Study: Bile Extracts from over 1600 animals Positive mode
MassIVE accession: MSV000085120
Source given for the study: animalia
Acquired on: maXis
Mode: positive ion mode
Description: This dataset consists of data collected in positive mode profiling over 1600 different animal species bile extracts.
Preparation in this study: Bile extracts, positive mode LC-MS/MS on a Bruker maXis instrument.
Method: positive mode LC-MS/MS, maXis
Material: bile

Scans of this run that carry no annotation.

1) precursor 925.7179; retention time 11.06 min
tall (>25%): 923.6901	923.7393	925.7241
medium (5-25%): 226.9510	351.2631	381.2541	641.4659	855.6613	856.6980	922.6895

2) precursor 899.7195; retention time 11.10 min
tall (>25%): 351.2367	643.4583	645.4987	797.6501	895.7349	896.6926	896.7443	897.7040
medium (5-25%): 351.1781	671.5108

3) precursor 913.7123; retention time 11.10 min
tall (>25%): 226.9539	911.7239	913.7189
medium (5-25%): 158.9640	367.2492	659.4904	843.7228	844.7153	845.7054	910.7288

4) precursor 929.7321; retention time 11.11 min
tall (>25%): 925.7445	926.7308	927.7385	929.7405
medium (5-25%): 323.2251	381.2581	671.5199	674.5018	925.6624	927.5564

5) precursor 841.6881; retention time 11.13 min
tall (>25%): 841.6868
medium (5-25%): 226.9482	291.1898	319.2166	321.2404	585.4379	587.4667	588.4657	613.4731	839.6554

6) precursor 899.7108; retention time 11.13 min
tall (>25%): 897.7226	899.7198
medium (5-25%): 226.9532	323.2215	353.2297	617.4797	645.4929	895.7132	896.7098	897.6053

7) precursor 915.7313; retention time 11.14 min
tall (>25%): 226.9551	913.7184	915.7300
medium (5-25%): 158.9576	367.2408	844.6795	911.6924	911.7614	912.6901	912.7482

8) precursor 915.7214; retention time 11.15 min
tall (>25%): 226.9473	912.7147	913.7156	915.7224
medium (5-25%): 158.9654	367.2416	661.5037	845.6831	911.6494	911.7532

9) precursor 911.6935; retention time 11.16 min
tall (>25%): 226.9458	841.6914	843.7112	845.7115	908.6966	909.7046
medium (5-25%): 367.2259	367.2476	842.6891	843.6174

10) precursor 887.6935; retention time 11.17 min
tall (>25%): 885.6933	887.6991
medium (5-25%): 365.2320	367.2443	631.4393	661.5107	883.6449	883.7253	884.6297	884.7070

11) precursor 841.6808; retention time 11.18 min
tall (>25%): 841.6807
medium (5-25%): 226.9516	319.2181	321.2463	559.4250	585.4257	587.4537	615.4810	839.6184	839.6724

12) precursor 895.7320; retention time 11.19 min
tall (>25%): 893.7171	895.7275
medium (5-25%): 216.9252	351.1929	611.4762	613.4213	617.4791	827.6688	892.7009	893.6103
